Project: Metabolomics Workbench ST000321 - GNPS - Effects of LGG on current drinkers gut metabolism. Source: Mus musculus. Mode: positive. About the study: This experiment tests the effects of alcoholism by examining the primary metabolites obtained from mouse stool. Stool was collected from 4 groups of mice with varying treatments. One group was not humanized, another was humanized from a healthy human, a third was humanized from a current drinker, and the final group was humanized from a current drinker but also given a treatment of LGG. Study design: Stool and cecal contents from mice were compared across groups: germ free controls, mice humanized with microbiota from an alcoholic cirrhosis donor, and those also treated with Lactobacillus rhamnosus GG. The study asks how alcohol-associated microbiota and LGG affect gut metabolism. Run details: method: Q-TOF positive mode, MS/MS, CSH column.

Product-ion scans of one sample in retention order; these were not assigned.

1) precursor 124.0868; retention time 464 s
| m/z | rel. int. |
|---|---|
| 124.0836 | 586 |
| 109.1044 | 84 |
| 109.0685 | 360 |
| 83.0611 | 325 |
| 80.0499 | 531 |
| 66.0857 | 64 |
| 66.0462 | 173 |
| 66.0323 | 245 |
| 51.9922 | 69 |
| 42.0328 | 999 |

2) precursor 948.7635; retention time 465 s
| m/z | rel. int. |
|---|---|
| 930.7332 | 29 |
| 794.7562 | 112 |
| 777.7441 | 44 |
| 777.1691 | 27 |
| 776.7509 | 795 |
| 552.5317 | 90 |
| 535.5273 | 78 |
| 534.7197 | 20 |
| 534.5232 | 999 |
| 268.2786 | 21 |

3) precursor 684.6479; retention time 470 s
| m/z | rel. int. |
|---|---|
| 684.6451 | 68 |
| 666.6396 | 999 |
| 648.6286 | 148 |
| 630.6044 | 70 |
| 618.6165 | 74 |
| 310.3050 | 96 |
| 300.2913 | 172 |
| 282.2762 | 171 |
| 89.0560 | 104 |
| 59.0616 | 539 |

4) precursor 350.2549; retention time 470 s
| m/z | rel. int. |
|---|---|
| 297.0071 | 26 |
| 244.0858 | 82 |
| 236.0679 | 49 |
| 199.0790 | 45 |
| 171.1204 | 76 |
| 143.0826 | 90 |
| 115.0932 | 999 |
| 115.0506 | 55 |
| 87.0616 | 189 |
| 56.0517 | 102 |

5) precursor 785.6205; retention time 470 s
| m/z | rel. int. |
|---|---|
| 785.6217 | 165 |
| 580.5733 | 53 |
| 549.9824 | 66 |
| 516.3666 | 96 |
| 411.3502 | 160 |
| 235.1432 | 75 |
| 227.1268 | 146 |
| 132.1307 | 49 |
| 59.0837 | 189 |
| 59.0606 | 999 |

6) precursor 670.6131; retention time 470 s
| m/z | rel. int. |
|---|---|
| 670.6067 | 999 |
| 652.5849 | 53 |
| 608.5805 | 45 |
| 606.6319 | 205 |
| 416.8357 | 55 |
| 348.2987 | 55 |
| 314.2862 | 39 |
| 95.0467 | 81 |
| 59.0639 | 47 |
| 45.0463 | 82 |

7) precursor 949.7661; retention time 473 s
| m/z | rel. int. |
|---|---|
| 949.7549 | 93 |
| 795.7614 | 82 |
| 777.7473 | 535 |
| 776.7516 | 242 |
| 553.5317 | 98 |
| 552.5314 | 70 |
| 536.5253 | 90 |
| 535.5303 | 490 |
| 534.5226 | 999 |
| 59.0600 | 96 |

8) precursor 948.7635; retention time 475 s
| m/z | rel. int. |
|---|---|
| 942.7185 | 82 |
| 881.6896 | 96 |
| 797.3434 | 81 |
| 794.7672 | 87 |
| 776.8441 | 96 |
| 776.7378 | 685 |
| 552.5872 | 73 |
| 552.5140 | 245 |
| 535.5588 | 90 |
| 534.5259 | 999 |

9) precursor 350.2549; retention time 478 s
| m/z | rel. int. |
|---|---|
| 178.0794 | 347 |
| 171.1248 | 225 |
| 143.0894 | 229 |
| 115.0575 | 513 |
| 87.0645 | 643 |
| 71.0849 | 166 |
| 61.0115 | 238 |
| 59.0303 | 358 |
| 56.0459 | 184 |
| 45.0347 | 999 |

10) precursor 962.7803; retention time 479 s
| m/z | rel. int. |
|---|---|
| 809.7865 | 36 |
| 808.7781 | 70 |
| 793.5383 | 51 |
| 791.7761 | 118 |
| 790.8835 | 83 |
| 790.7623 | 811 |
| 584.5458 | 49 |
| 579.7197 | 35 |
| 549.5535 | 34 |
| 548.5385 | 999 |

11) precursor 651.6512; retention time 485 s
| m/z | rel. int. |
|---|---|
| 614.6045 | 184 |
| 585.8823 | 735 |
| 561.5948 | 207 |
| 337.7749 | 293 |
| 294.8086 | 283 |
| 282.2869 | 205 |
| 211.1161 | 220 |
| 60.0545 | 305 |
| 59.0627 | 999 |
| 42.0322 | 405 |

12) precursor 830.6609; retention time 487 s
| m/z | rel. int. |
|---|---|
| 830.6638 | 972 |
| 742.7620 | 352 |
| 458.3625 | 999 |
| 372.2290 | 474 |
| 332.2553 | 350 |
| 329.2240 | 675 |
| 323.2257 | 460 |
| 320.2519 | 533 |
| 289.1950 | 432 |
| 157.0944 | 793 |

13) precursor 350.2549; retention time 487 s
| m/z | rel. int. |
|---|---|
| 171.1197 | 277 |
| 143.0872 | 539 |
| 117.0711 | 612 |
| 115.0953 | 999 |
| 115.0582 | 343 |
| 89.0778 | 101 |
| 89.0398 | 468 |
| 87.0628 | 912 |
| 57.0694 | 158 |
| 56.0543 | 251 |

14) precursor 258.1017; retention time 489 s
| m/z | rel. int. |
|---|---|
| 240.0871 | 197 |
| 186.1157 | 77 |
| 186.0791 | 108 |
| 186.0553 | 198 |
| 143.0628 | 57 |
| 123.1099 | 71 |
| 107.8462 | 47 |
| 106.0632 | 999 |
| 93.0582 | 205 |
| 58.0703 | 47 |

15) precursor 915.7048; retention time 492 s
| m/z | rel. int. |
|---|---|
| 915.6996 | 999 |
| 909.8489 | 78 |
| 902.3329 | 24 |
| 873.9034 | 23 |
| 844.9735 | 24 |
| 552.5132 | 47 |
| 416.2289 | 60 |
| 222.9817 | 45 |
| 147.0969 | 125 |
| 123.0843 | 34 |

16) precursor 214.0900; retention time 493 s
| m/z | rel. int. |
|---|---|
| 214.0865 | 501 |
| 186.0525 | 999 |
| 170.0674 | 304 |
| 150.0250 | 477 |
| 132.0267 | 386 |
| 111.0751 | 190 |
| 106.0647 | 714 |
| 93.0574 | 675 |
| 92.0422 | 165 |
| 71.0469 | 519 |

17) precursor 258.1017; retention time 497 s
| m/z | rel. int. |
|---|---|
| 258.0987 | 617 |
| 240.1246 | 102 |
| 224.0572 | 132 |
| 186.0593 | 240 |
| 150.0298 | 134 |
| 136.9800 | 90 |
| 136.0879 | 218 |
| 106.0668 | 999 |
| 93.0555 | 301 |
| 73.0650 | 111 |

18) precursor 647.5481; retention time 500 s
| m/z | rel. int. |
|---|---|
| 647.5518 | 999 |
| 603.8022 | 93 |
| 591.3971 | 73 |
| 528.6677 | 45 |
| 469.7367 | 41 |
| 451.7124 | 39 |
| 449.3350 | 41 |
| 414.6741 | 82 |
| 401.4912 | 66 |
| 169.0364 | 47 |

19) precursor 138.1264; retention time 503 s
| m/z | rel. int. |
|---|---|
| 121.1054 | 173 |
| 120.0936 | 139 |
| 119.0871 | 145 |
| 105.0682 | 768 |
| 96.0779 | 491 |
| 88.0819 | 186 |
| 82.1020 | 144 |
| 82.0670 | 999 |
| 81.0655 | 215 |
| 77.0404 | 189 |

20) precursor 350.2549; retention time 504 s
| m/z | rel. int. |
|---|---|
| 318.8978 | 160 |
| 225.8125 | 288 |
| 172.9048 | 188 |
| 171.1166 | 846 |
| 143.0517 | 195 |
| 139.0531 | 305 |
| 115.1261 | 221 |
| 115.0962 | 999 |
| 115.0633 | 189 |
| 87.0633 | 774 |

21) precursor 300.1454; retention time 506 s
| m/z | rel. int. |
|---|---|
| 300.1451 | 485 |
| 282.1450 | 98 |
| 270.1074 | 60 |
| 254.1405 | 65 |
| 180.0787 | 60 |
| 168.0449 | 100 |
| 162.0724 | 86 |
| 106.0640 | 999 |
| 93.0837 | 84 |
| 93.0562 | 197 |

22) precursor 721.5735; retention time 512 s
| m/z | rel. int. |
|---|---|
| 721.5784 | 999 |
| 715.6635 | 11 |
| 398.8995 | 11 |
| 398.2889 | 11 |
| 397.4503 | 19 |
| 397.2729 | 564 |
| 347.2935 | 22 |
| 60.0795 | 29 |
| 59.0904 | 23 |
| 59.0613 | 234 |

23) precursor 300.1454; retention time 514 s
| m/z | rel. int. |
|---|---|
| 300.1454 | 999 |
| 282.1296 | 83 |
| 280.1023 | 97 |
| 236.0833 | 63 |
| 168.0563 | 50 |
| 106.0651 | 621 |
| 93.0591 | 153 |
| 89.0570 | 87 |
| 87.0587 | 55 |
| 80.0556 | 99 |

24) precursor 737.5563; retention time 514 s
| m/z | rel. int. |
|---|---|
| 737.5560 | 999 |
| 629.0133 | 23 |
| 523.0308 | 19 |
| 449.9577 | 23 |
| 413.2317 | 59 |
| 396.4178 | 29 |
| 388.8784 | 41 |
| 361.3103 | 19 |
| 339.0119 | 19 |
| 75.0969 | 51 |

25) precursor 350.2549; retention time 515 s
| m/z | rel. int. |
|---|---|
| 171.1176 | 926 |
| 143.0887 | 221 |
| 124.0880 | 112 |
| 117.0770 | 236 |
| 115.0914 | 164 |
| 115.0666 | 143 |
| 105.0578 | 94 |
| 87.0640 | 999 |
| 68.0486 | 155 |
| 57.0666 | 314 |

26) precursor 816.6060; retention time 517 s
| m/z | rel. int. |
|---|---|
| 816.5983 | 999 |
| 747.5297 | 76 |
| 611.4134 | 98 |
| 475.2819 | 69 |
| 432.3870 | 61 |
| 223.0584 | 77 |
| 217.9442 | 62 |
| 152.0703 | 114 |
| 59.0763 | 73 |
| 45.0425 | 61 |

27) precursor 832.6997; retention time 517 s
| m/z | rel. int. |
|---|---|
| 832.6889 | 999 |
| 740.6436 | 317 |
| 740.5831 | 269 |
| 702.1047 | 199 |
| 355.0630 | 312 |
| 339.1864 | 341 |
| 184.0743 | 520 |
| 104.9997 | 317 |
| 97.0944 | 191 |
| 85.0986 | 444 |

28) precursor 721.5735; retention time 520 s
| m/z | rel. int. |
|---|---|
| 721.5750 | 999 |
| 663.4258 | 25 |
| 604.2273 | 23 |
| 518.1243 | 17 |
| 457.0086 | 25 |
| 397.4551 | 17 |
| 397.2746 | 637 |
| 372.2567 | 16 |
| 347.2975 | 30 |
| 59.0605 | 766 |

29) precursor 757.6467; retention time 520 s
| m/z | rel. int. |
|---|---|
| 757.6427 | 68 |
| 721.7032 | 40 |
| 698.6392 | 102 |
| 577.0262 | 51 |
| 384.6968 | 62 |
| 234.9770 | 68 |
| 195.0211 | 75 |
| 73.0649 | 42 |
| 59.0603 | 999 |
| 47.9080 | 49 |

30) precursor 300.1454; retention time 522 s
| m/z | rel. int. |
|---|---|
| 300.1449 | 999 |
| 224.0513 | 76 |
| 208.0552 | 70 |
| 106.0677 | 773 |
| 103.0667 | 64 |
| 93.0566 | 356 |
| 89.0601 | 51 |
| 86.0901 | 54 |
| 80.0473 | 93 |
| 45.0318 | 137 |

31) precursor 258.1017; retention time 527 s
| m/z | rel. int. |
|---|---|
| 240.0761 | 194 |
| 223.1317 | 194 |
| 216.9350 | 375 |
| 186.0658 | 254 |
| 133.0136 | 453 |
| 107.0735 | 312 |
| 106.0679 | 999 |
| 97.0650 | 431 |
| 93.0595 | 358 |
| 69.0674 | 330 |

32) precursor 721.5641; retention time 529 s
| m/z | rel. int. |
|---|---|
| 721.5724 | 758 |
| 607.1295 | 36 |
| 400.8130 | 35 |
| 398.2816 | 47 |
| 397.3380 | 99 |
| 397.2720 | 884 |
| 108.0038 | 44 |
| 60.0659 | 41 |
| 59.0613 | 999 |
| 45.9323 | 47 |

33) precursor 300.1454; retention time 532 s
| m/z | rel. int. |
|---|---|
| 300.1444 | 999 |
| 282.1323 | 103 |
| 252.1601 | 46 |
| 252.0936 | 65 |
| 249.8226 | 49 |
| 241.1802 | 99 |
| 106.1305 | 55 |
| 106.0664 | 753 |
| 93.0614 | 118 |
| 79.0576 | 123 |

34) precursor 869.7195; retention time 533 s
| m/z | rel. int. |
|---|---|
| 869.7225 | 999 |
| 867.7648 | 47 |
| 867.1411 | 37 |
| 866.2938 | 26 |
| 850.5990 | 27 |
| 788.6524 | 115 |
| 520.9145 | 50 |
| 496.8476 | 24 |
| 496.7684 | 48 |
| 236.1190 | 26 |

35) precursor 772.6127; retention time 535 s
| m/z | rel. int. |
|---|---|
| 772.6186 | 999 |
| 730.4833 | 112 |
| 623.5384 | 43 |
| 535.0001 | 38 |
| 500.3603 | 40 |
| 363.2424 | 49 |
| 315.1541 | 47 |
| 296.1598 | 50 |
| 111.0835 | 45 |
| 71.0870 | 103 |

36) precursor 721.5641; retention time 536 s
| m/z | rel. int. |
|---|---|
| 719.8977 | 22 |
| 528.2911 | 21 |
| 488.4817 | 19 |
| 423.7864 | 19 |
| 397.4276 | 21 |
| 397.2741 | 397 |
| 396.2501 | 47 |
| 383.3355 | 23 |
| 347.2850 | 43 |
| 59.0613 | 999 |

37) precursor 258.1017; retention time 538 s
| m/z | rel. int. |
|---|---|
| 258.0999 | 732 |
| 240.7607 | 148 |
| 240.0851 | 956 |
| 222.0670 | 119 |
| 199.1230 | 191 |
| 186.0616 | 415 |
| 150.0406 | 255 |
| 106.0669 | 696 |
| 93.0591 | 999 |
| 55.0541 | 165 |

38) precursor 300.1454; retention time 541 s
| m/z | rel. int. |
|---|---|
| 300.1427 | 999 |
| 292.3242 | 50 |
| 282.1271 | 179 |
| 208.0839 | 40 |
| 208.0570 | 117 |
| 180.0225 | 41 |
| 147.0260 | 34 |
| 106.0658 | 921 |
| 93.0550 | 68 |
| 68.9945 | 38 |

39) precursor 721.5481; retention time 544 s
| m/z | rel. int. |
|---|---|
| 704.6945 | 35 |
| 660.6513 | 60 |
| 404.4809 | 45 |
| 398.1013 | 63 |
| 397.2744 | 597 |
| 393.8280 | 38 |
| 390.8659 | 78 |
| 390.7914 | 35 |
| 140.0694 | 41 |
| 59.0612 | 999 |

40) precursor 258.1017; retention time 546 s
| m/z | rel. int. |
|---|---|
| 258.1007 | 351 |
| 252.0484 | 77 |
| 240.7967 | 61 |
| 186.0532 | 218 |
| 168.0536 | 55 |
| 133.0099 | 57 |
| 107.0675 | 126 |
| 106.1140 | 78 |
| 106.0651 | 999 |
| 93.0574 | 76 |

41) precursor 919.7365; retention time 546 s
| m/z | rel. int. |
|---|---|
| 919.7311 | 999 |
| 824.2811 | 38 |
| 788.9806 | 52 |
| 674.8323 | 38 |
| 674.7377 | 154 |
| 632.3362 | 49 |
| 608.4960 | 36 |
| 588.5271 | 60 |
| 511.9296 | 36 |
| 221.0839 | 43 |

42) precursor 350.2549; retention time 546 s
| m/z | rel. int. |
|---|---|
| 176.0462 | 81 |
| 171.1213 | 940 |
| 164.8662 | 72 |
| 151.0877 | 86 |
| 143.0905 | 135 |
| 117.0757 | 131 |
| 115.0931 | 999 |
| 89.0400 | 86 |
| 87.1041 | 70 |
| 87.0648 | 287 |

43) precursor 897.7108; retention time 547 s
| m/z | rel. int. |
|---|---|
| 897.6979 | 999 |
| 619.4567 | 37 |
| 617.4431 | 36 |
| 398.2747 | 54 |
| 358.2369 | 130 |
| 326.2760 | 44 |
| 277.2249 | 32 |
| 231.2090 | 40 |
| 161.0318 | 30 |
| 160.0401 | 69 |

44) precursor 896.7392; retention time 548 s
| m/z | rel. int. |
|---|---|
| 896.7271 | 215 |
| 654.5001 | 305 |
| 644.6564 | 134 |
| 601.4907 | 104 |
| 416.2982 | 105 |
| 398.2719 | 999 |
| 358.2465 | 423 |
| 332.2370 | 280 |
| 161.1294 | 164 |
| 160.0444 | 293 |

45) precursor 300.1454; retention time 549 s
| m/z | rel. int. |
|---|---|
| 300.1456 | 862 |
| 282.1265 | 180 |
| 208.0626 | 135 |
| 180.0744 | 61 |
| 108.8622 | 92 |
| 106.0678 | 999 |
| 93.0587 | 152 |
| 88.0618 | 47 |
| 80.0462 | 56 |
| 45.0332 | 187 |

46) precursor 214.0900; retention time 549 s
| m/z | rel. int. |
|---|---|
| 214.0908 | 749 |
| 186.1012 | 286 |
| 173.0845 | 347 |
| 168.0519 | 313 |
| 128.0375 | 294 |
| 122.0784 | 338 |
| 121.0913 | 543 |
| 106.0675 | 999 |
| 93.0564 | 957 |
| 81.0499 | 614 |

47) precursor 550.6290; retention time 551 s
| m/z | rel. int. |
|---|---|
| 550.6304 | 999 |
| 504.6081 | 15 |
| 487.4383 | 25 |
| 327.7797 | 29 |
| 261.2800 | 33 |
| 261.2439 | 78 |
| 261.1708 | 99 |
| 261.1047 | 260 |
| 165.0546 | 38 |
| 106.0301 | 19 |

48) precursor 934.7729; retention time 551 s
| m/z | rel. int. |
|---|---|
| 815.6960 | 53 |
| 770.3680 | 55 |
| 762.2518 | 212 |
| 708.6437 | 98 |
| 516.9520 | 156 |
| 157.8942 | 99 |
| 140.0687 | 121 |
| 60.0763 | 202 |
| 60.0577 | 559 |
| 59.0599 | 999 |

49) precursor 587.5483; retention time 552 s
| m/z | rel. int. |
|---|---|
| 587.5433 | 999 |
| 497.3520 | 224 |
| 460.3398 | 46 |
| 403.8419 | 29 |
| 313.9926 | 80 |
| 229.2780 | 29 |
| 219.1264 | 73 |
| 106.9376 | 31 |
| 77.0402 | 29 |
| 69.0415 | 108 |

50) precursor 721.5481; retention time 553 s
| m/z | rel. int. |
|---|---|
| 547.5620 | 38 |
| 436.2483 | 96 |
| 397.2766 | 382 |
| 389.8423 | 30 |
| 347.2805 | 57 |
| 336.3524 | 42 |
| 330.9806 | 47 |
| 327.0762 | 106 |
| 102.8853 | 32 |
| 59.0604 | 999 |

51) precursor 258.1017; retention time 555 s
| m/z | rel. int. |
|---|---|
| 258.0992 | 641 |
| 240.0818 | 192 |
| 186.0602 | 194 |
| 168.0491 | 114 |
| 166.0631 | 130 |
| 106.1257 | 70 |
| 106.0658 | 999 |
| 93.0576 | 587 |
| 73.0713 | 70 |
| 55.0523 | 157 |

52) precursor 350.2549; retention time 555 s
| m/z | rel. int. |
|---|---|
| 171.1192 | 461 |
| 164.9225 | 165 |
| 161.8619 | 108 |
| 117.0729 | 532 |
| 115.0937 | 999 |
| 115.0584 | 93 |
| 89.0385 | 178 |
| 87.0608 | 502 |
| 59.0614 | 130 |
| 59.0314 | 310 |

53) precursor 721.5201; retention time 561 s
| m/z | rel. int. |
|---|---|
| 703.6817 | 29 |
| 651.1431 | 26 |
| 514.3368 | 58 |
| 469.8245 | 31 |
| 418.7412 | 26 |
| 397.2733 | 337 |
| 207.1193 | 23 |
| 164.8511 | 25 |
| 59.0842 | 135 |
| 59.0612 | 999 |

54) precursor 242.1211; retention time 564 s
| m/z | rel. int. |
|---|---|
| 242.1174 | 352 |
| 196.0779 | 218 |
| 182.0596 | 101 |
| 178.0629 | 78 |
| 168.0446 | 116 |
| 164.1051 | 105 |
| 106.0663 | 999 |
| 95.0835 | 81 |
| 93.0566 | 272 |
| 91.0230 | 55 |

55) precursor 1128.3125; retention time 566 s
| m/z | rel. int. |
|---|---|
| 1128.3053 | 514 |
| 1026.5325 | 133 |
| 850.0643 | 272 |
| 668.5005 | 135 |
| 429.0877 | 999 |
| 356.0695 | 269 |
| 355.0767 | 809 |
| 295.0948 | 281 |
| 281.0512 | 331 |
| 221.0808 | 202 |

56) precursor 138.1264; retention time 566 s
| m/z | rel. int. |
|---|---|
| 121.1055 | 305 |
| 119.0835 | 999 |
| 108.0762 | 372 |
| 97.0724 | 609 |
| 94.0631 | 404 |
| 91.0573 | 364 |
| 82.0765 | 333 |
| 81.0723 | 315 |
| 65.0390 | 193 |
| 53.0394 | 548 |

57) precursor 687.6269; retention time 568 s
| m/z | rel. int. |
|---|---|
| 687.6267 | 999 |
| 669.4974 | 44 |
| 615.0159 | 18 |
| 452.0960 | 17 |
| 347.8789 | 26 |
| 294.9261 | 14 |
| 288.9272 | 29 |
| 194.1085 | 17 |
| 135.1005 | 66 |
| 67.9600 | 19 |

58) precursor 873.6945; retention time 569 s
| m/z | rel. int. |
|---|---|
| 873.7020 | 999 |
| 815.4955 | 66 |
| 764.7740 | 59 |
| 591.4932 | 45 |
| 589.4755 | 82 |
| 579.5004 | 61 |
| 337.1364 | 59 |
| 211.0939 | 53 |
| 184.0740 | 57 |
| 45.0469 | 189 |

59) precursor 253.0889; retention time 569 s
| m/z | rel. int. |
|---|---|
| 219.0874 | 122 |
| 177.2082 | 52 |
| 154.0951 | 84 |
| 138.0944 | 196 |
| 116.9661 | 967 |
| 108.9259 | 60 |
| 99.0368 | 53 |
| 59.0614 | 999 |
| 43.0531 | 36 |
| 41.0367 | 232 |

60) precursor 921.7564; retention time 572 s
| m/z | rel. int. |
|---|---|
| 921.7620 | 100 |
| 789.9705 | 26 |
| 259.2183 | 20 |
| 60.0783 | 23 |
| 59.0608 | 999 |
| 45.0455 | 272 |
| 42.0341 | 41 |

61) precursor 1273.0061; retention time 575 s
| m/z | rel. int. |
|---|---|
| 1160.7717 | 35 |
| 900.6993 | 27 |
| 737.5458 | 32 |
| 637.5022 | 71 |
| 566.5410 | 144 |
| 553.5370 | 78 |
| 552.7602 | 25 |
| 552.5352 | 999 |
| 538.5178 | 365 |
| 535.5334 | 29 |

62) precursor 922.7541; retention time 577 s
| m/z | rel. int. |
|---|---|
| 922.7462 | 24 |
| 857.3063 | 21 |
| 677.9816 | 19 |
| 312.2984 | 28 |
| 197.0807 | 47 |
| 60.0817 | 173 |
| 60.0622 | 82 |
| 59.0613 | 999 |
| 45.0455 | 56 |
| 42.0344 | 30 |

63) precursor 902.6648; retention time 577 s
| m/z | rel. int. |
|---|---|
| 902.6745 | 999 |
| 837.5398 | 90 |
| 763.3463 | 89 |
| 714.0240 | 52 |
| 618.4884 | 88 |
| 596.4619 | 71 |
| 568.6198 | 72 |
| 568.2785 | 54 |
| 352.8210 | 57 |
| 276.9698 | 51 |

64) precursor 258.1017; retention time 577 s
| m/z | rel. int. |
|---|---|
| 258.1002 | 319 |
| 242.0999 | 147 |
| 240.0772 | 72 |
| 217.0186 | 119 |
| 216.8992 | 69 |
| 186.0539 | 105 |
| 106.1186 | 100 |
| 106.0624 | 999 |
| 93.0566 | 373 |
| 92.0465 | 135 |

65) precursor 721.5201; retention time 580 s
| m/z | rel. int. |
|---|---|
| 397.3539 | 38 |
| 397.2717 | 301 |
| 347.2906 | 46 |
| 292.3333 | 49 |
| 268.7389 | 24 |
| 264.9201 | 33 |
| 226.9108 | 25 |
| 194.7960 | 34 |
| 186.9904 | 29 |
| 59.0611 | 999 |

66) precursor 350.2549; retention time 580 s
| m/z | rel. int. |
|---|---|
| 171.1205 | 196 |
| 143.0912 | 101 |
| 139.0713 | 181 |
| 133.8582 | 70 |
| 117.0705 | 169 |
| 115.1560 | 73 |
| 115.0940 | 999 |
| 115.0565 | 232 |
| 101.0414 | 68 |
| 87.0634 | 370 |

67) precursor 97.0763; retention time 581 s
| m/z | rel. int. |
|---|---|
| 56.0697 | 270 |
| 56.0483 | 999 |
| 42.0469 | 109 |
| 42.0312 | 488 |

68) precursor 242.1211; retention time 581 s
| m/z | rel. int. |
|---|---|
| 242.1206 | 74 |
| 214.0846 | 57 |
| 198.0975 | 58 |
| 196.0728 | 41 |
| 180.1835 | 280 |
| 178.0683 | 58 |
| 150.0358 | 100 |
| 106.0657 | 999 |
| 95.0812 | 59 |
| 93.0580 | 127 |

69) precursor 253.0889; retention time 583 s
| m/z | rel. int. |
|---|---|
| 234.9177 | 119 |
| 117.0691 | 30 |
| 117.0039 | 104 |
| 116.9683 | 582 |
| 110.9378 | 62 |
| 108.9258 | 235 |
| 93.0853 | 27 |
| 93.0576 | 84 |
| 59.0615 | 999 |
| 42.0347 | 132 |

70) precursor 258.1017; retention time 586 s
| m/z | rel. int. |
|---|---|
| 240.0882 | 424 |
| 224.0520 | 366 |
| 186.0508 | 955 |
| 170.1440 | 143 |
| 145.1116 | 153 |
| 121.1024 | 546 |
| 107.1162 | 160 |
| 106.0634 | 999 |
| 93.0961 | 317 |
| 93.0570 | 869 |

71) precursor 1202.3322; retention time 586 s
| m/z | rel. int. |
|---|---|
| 1185.3138 | 115 |
| 1179.1343 | 141 |
| 953.6625 | 103 |
| 503.1116 | 195 |
| 429.0862 | 999 |
| 369.1154 | 190 |
| 355.0732 | 451 |
| 295.0991 | 217 |
| 281.0507 | 334 |
| 221.0862 | 89 |

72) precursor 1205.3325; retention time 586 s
| m/z | rel. int. |
|---|---|
| 504.0827 | 467 |
| 503.1046 | 541 |
| 432.0877 | 763 |
| 431.0789 | 560 |
| 430.1139 | 416 |
| 430.0705 | 562 |
| 429.0990 | 999 |
| 355.0727 | 689 |
| 281.0520 | 680 |
| 221.0833 | 811 |

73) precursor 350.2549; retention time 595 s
| m/z | rel. int. |
|---|---|
| 331.1580 | 158 |
| 264.1087 | 181 |
| 234.1838 | 226 |
| 171.1183 | 567 |
| 143.8232 | 142 |
| 143.0882 | 545 |
| 115.0952 | 999 |
| 115.0575 | 637 |
| 87.0621 | 951 |
| 59.0319 | 392 |

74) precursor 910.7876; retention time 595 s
| m/z | rel. int. |
|---|---|
| 858.5177 | 47 |
| 630.0225 | 34 |
| 446.3084 | 41 |
| 403.3919 | 37 |
| 391.0977 | 59 |
| 350.0724 | 35 |
| 299.2039 | 86 |
| 109.9104 | 34 |
| 59.0605 | 999 |
| 45.0439 | 41 |

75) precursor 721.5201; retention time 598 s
| m/z | rel. int. |
|---|---|
| 655.9172 | 52 |
| 527.5204 | 48 |
| 397.2703 | 418 |
| 325.8431 | 56 |
| 254.7927 | 50 |
| 204.0265 | 43 |
| 202.0551 | 133 |
| 97.0972 | 61 |
| 60.0662 | 274 |
| 59.0598 | 999 |

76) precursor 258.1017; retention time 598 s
| m/z | rel. int. |
|---|---|
| 186.0573 | 255 |
| 135.0238 | 136 |
| 110.1305 | 167 |
| 110.0810 | 276 |
| 108.0796 | 206 |
| 106.0653 | 999 |
| 104.1114 | 192 |
| 93.0752 | 138 |
| 84.0898 | 232 |
| 52.0338 | 130 |

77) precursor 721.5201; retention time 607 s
| m/z | rel. int. |
|---|---|
| 472.3878 | 53 |
| 446.7959 | 45 |
| 407.3305 | 39 |
| 399.1336 | 28 |
| 397.2726 | 316 |
| 347.2795 | 88 |
| 168.0753 | 31 |
| 147.0127 | 34 |
| 83.0732 | 41 |
| 59.0613 | 999 |

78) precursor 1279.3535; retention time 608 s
| m/z | rel. int. |
|---|---|
| 579.1193 | 612 |
| 431.0854 | 446 |
| 429.0912 | 581 |
| 370.1245 | 397 |
| 357.0666 | 892 |
| 356.0718 | 479 |
| 355.0659 | 999 |
| 282.0421 | 445 |
| 221.0828 | 786 |
| 73.0466 | 556 |

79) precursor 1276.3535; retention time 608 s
| m/z | rel. int. |
|---|---|
| 503.1071 | 373 |
| 430.0794 | 153 |
| 429.0973 | 690 |
| 369.1286 | 162 |
| 355.0655 | 999 |
| 295.1105 | 219 |
| 221.0825 | 567 |
| 147.0605 | 243 |
| 123.1224 | 161 |
| 104.8518 | 182 |

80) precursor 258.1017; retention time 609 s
| m/z | rel. int. |
|---|---|
| 254.8647 | 43 |
| 250.8817 | 74 |
| 240.0948 | 150 |
| 186.0581 | 825 |
| 177.1369 | 85 |
| 166.0697 | 49 |
| 106.1319 | 55 |
| 106.0654 | 999 |
| 105.9482 | 54 |
| 59.0765 | 85 |

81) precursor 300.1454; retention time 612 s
| m/z | rel. int. |
|---|---|
| 300.1409 | 999 |
| 282.1284 | 139 |
| 264.1198 | 100 |
| 208.0607 | 91 |
| 195.0917 | 48 |
| 162.0711 | 73 |
| 137.0085 | 66 |
| 115.0916 | 52 |
| 106.0649 | 726 |
| 93.0558 | 101 |

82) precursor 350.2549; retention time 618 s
| m/z | rel. int. |
|---|---|
| 247.1992 | 127 |
| 171.1204 | 230 |
| 143.0898 | 169 |
| 117.0795 | 92 |
| 115.0931 | 831 |
| 115.0572 | 106 |
| 111.0482 | 89 |
| 89.0447 | 148 |
| 87.0621 | 999 |
| 80.0519 | 94 |

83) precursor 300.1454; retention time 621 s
| m/z | rel. int. |
|---|---|
| 300.1436 | 999 |
| 282.1370 | 160 |
| 252.0899 | 128 |
| 236.0883 | 70 |
| 150.0333 | 71 |
| 108.9758 | 51 |
| 106.0638 | 759 |
| 95.0887 | 73 |
| 93.0605 | 138 |
| 78.0350 | 62 |

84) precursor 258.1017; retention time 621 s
| m/z | rel. int. |
|---|---|
| 240.1364 | 82 |
| 121.1023 | 183 |
| 106.8738 | 123 |
| 106.0650 | 999 |
| 96.0905 | 114 |
| 93.0627 | 133 |
| 80.0483 | 216 |
| 62.0635 | 104 |
| 55.0796 | 94 |
| 55.0552 | 344 |

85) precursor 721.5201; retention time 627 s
| m/z | rel. int. |
|---|---|
| 560.2720 | 57 |
| 537.7712 | 34 |
| 397.2801 | 162 |
| 293.0240 | 53 |
| 284.1392 | 46 |
| 280.8807 | 25 |
| 239.2300 | 68 |
| 119.0860 | 38 |
| 60.0792 | 90 |
| 59.0609 | 999 |

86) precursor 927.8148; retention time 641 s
| m/z | rel. int. |
|---|---|
| 927.8117 | 173 |
| 910.8075 | 164 |
| 630.5605 | 474 |
| 629.5491 | 530 |
| 600.5095 | 230 |
| 599.4929 | 234 |
| 263.2428 | 122 |
| 70.0433 | 138 |
| 69.0441 | 330 |
| 45.0454 | 999 |

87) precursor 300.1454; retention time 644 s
| m/z | rel. int. |
|---|---|
| 300.1447 | 999 |
| 264.1240 | 91 |
| 236.0971 | 76 |
| 228.1048 | 59 |
| 133.0836 | 118 |
| 108.0783 | 211 |
| 106.1334 | 47 |
| 106.0671 | 735 |
| 97.0710 | 63 |
| 77.0418 | 79 |

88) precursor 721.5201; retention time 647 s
| m/z | rel. int. |
|---|---|
| 663.4319 | 70 |
| 653.4037 | 82 |
| 607.3851 | 68 |
| 442.9107 | 105 |
| 397.3411 | 56 |
| 397.2835 | 394 |
| 299.2570 | 88 |
| 263.1331 | 144 |
| 80.9524 | 83 |
| 59.0594 | 999 |

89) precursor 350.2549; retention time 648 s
| m/z | rel. int. |
|---|---|
| 269.1842 | 146 |
| 171.1187 | 226 |
| 143.0956 | 199 |
| 117.0783 | 742 |
| 115.0920 | 941 |
| 115.0556 | 201 |
| 89.0420 | 277 |
| 87.0658 | 999 |
| 73.0644 | 108 |
| 57.0716 | 230 |

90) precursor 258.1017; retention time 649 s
| m/z | rel. int. |
|---|---|
| 258.0995 | 954 |
| 240.0787 | 865 |
| 220.0597 | 116 |
| 199.0965 | 244 |
| 186.0562 | 94 |
| 175.8105 | 122 |
| 173.1140 | 79 |
| 173.0867 | 175 |
| 108.0779 | 270 |
| 106.0670 | 999 |

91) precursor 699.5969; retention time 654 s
| m/z | rel. int. |
|---|---|
| 699.6032 | 999 |
| 595.2785 | 49 |
| 447.3020 | 62 |
| 430.2996 | 47 |
| 357.2737 | 58 |
| 304.2294 | 45 |
| 303.2238 | 272 |
| 109.1024 | 91 |
| 104.9990 | 135 |
| 83.0839 | 65 |

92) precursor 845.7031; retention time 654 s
| m/z | rel. int. |
|---|---|
| 845.6999 | 999 |
| 716.2454 | 60 |
| 589.5538 | 67 |
| 552.3197 | 72 |
| 497.8570 | 66 |
| 472.1173 | 59 |
| 438.1721 | 89 |
| 313.2713 | 92 |
| 306.8978 | 74 |
| 203.8543 | 66 |

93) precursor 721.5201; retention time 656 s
| m/z | rel. int. |
|---|---|
| 577.3090 | 26 |
| 563.5225 | 26 |
| 397.3300 | 73 |
| 397.2805 | 223 |
| 372.8911 | 34 |
| 100.0769 | 25 |
| 89.0547 | 49 |
| 83.0814 | 46 |
| 59.0608 | 999 |
| 50.9196 | 62 |

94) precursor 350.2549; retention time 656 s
| m/z | rel. int. |
|---|---|
| 304.1445 | 124 |
| 297.0774 | 134 |
| 272.1545 | 207 |
| 171.8461 | 110 |
| 171.1227 | 615 |
| 115.0932 | 954 |
| 115.0575 | 298 |
| 103.0626 | 332 |
| 87.0622 | 999 |
| 57.0678 | 102 |

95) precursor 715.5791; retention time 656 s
| m/z | rel. int. |
|---|---|
| 680.5695 | 205 |
| 585.5779 | 138 |
| 498.7576 | 233 |
| 449.2714 | 999 |
| 415.1386 | 130 |
| 334.8287 | 144 |
| 322.8491 | 163 |
| 317.8411 | 130 |
| 104.0567 | 134 |
| 69.0721 | 314 |

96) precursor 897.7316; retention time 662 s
| m/z | rel. int. |
|---|---|
| 897.7220 | 999 |
| 853.7628 | 14 |
| 842.5668 | 17 |
| 829.7055 | 19 |
| 615.6728 | 12 |
| 615.5396 | 38 |
| 428.4024 | 12 |
| 291.2376 | 12 |
| 283.0008 | 12 |
| 107.0820 | 19 |

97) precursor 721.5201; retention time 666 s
| m/z | rel. int. |
|---|---|
| 663.4543 | 42 |
| 475.6888 | 99 |
| 440.1219 | 41 |
| 428.1078 | 57 |
| 397.2744 | 488 |
| 299.2652 | 40 |
| 276.1555 | 64 |
| 238.1113 | 51 |
| 132.0686 | 221 |
| 59.0615 | 999 |

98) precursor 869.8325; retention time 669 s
| m/z | rel. int. |
|---|---|
| 851.7801 | 37 |
| 584.7073 | 37 |
| 584.5660 | 509 |
| 583.5475 | 83 |
| 582.7161 | 51 |
| 582.5523 | 999 |
| 569.5470 | 43 |
| 332.3133 | 47 |
| 290.0312 | 49 |
| 97.0999 | 53 |

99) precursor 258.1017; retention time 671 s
| m/z | rel. int. |
|---|---|
| 217.7543 | 46 |
| 186.0565 | 238 |
| 164.1223 | 75 |
| 106.1196 | 72 |
| 106.0653 | 999 |
| 93.0591 | 540 |

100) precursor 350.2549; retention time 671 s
| m/z | rel. int. |
|---|---|
| 282.1772 | 99 |
| 171.1218 | 592 |
| 143.0854 | 333 |
| 133.0802 | 66 |
| 117.0680 | 227 |
| 115.0933 | 999 |
| 115.0513 | 107 |
| 89.0564 | 103 |
| 87.0637 | 522 |
| 56.0574 | 142 |
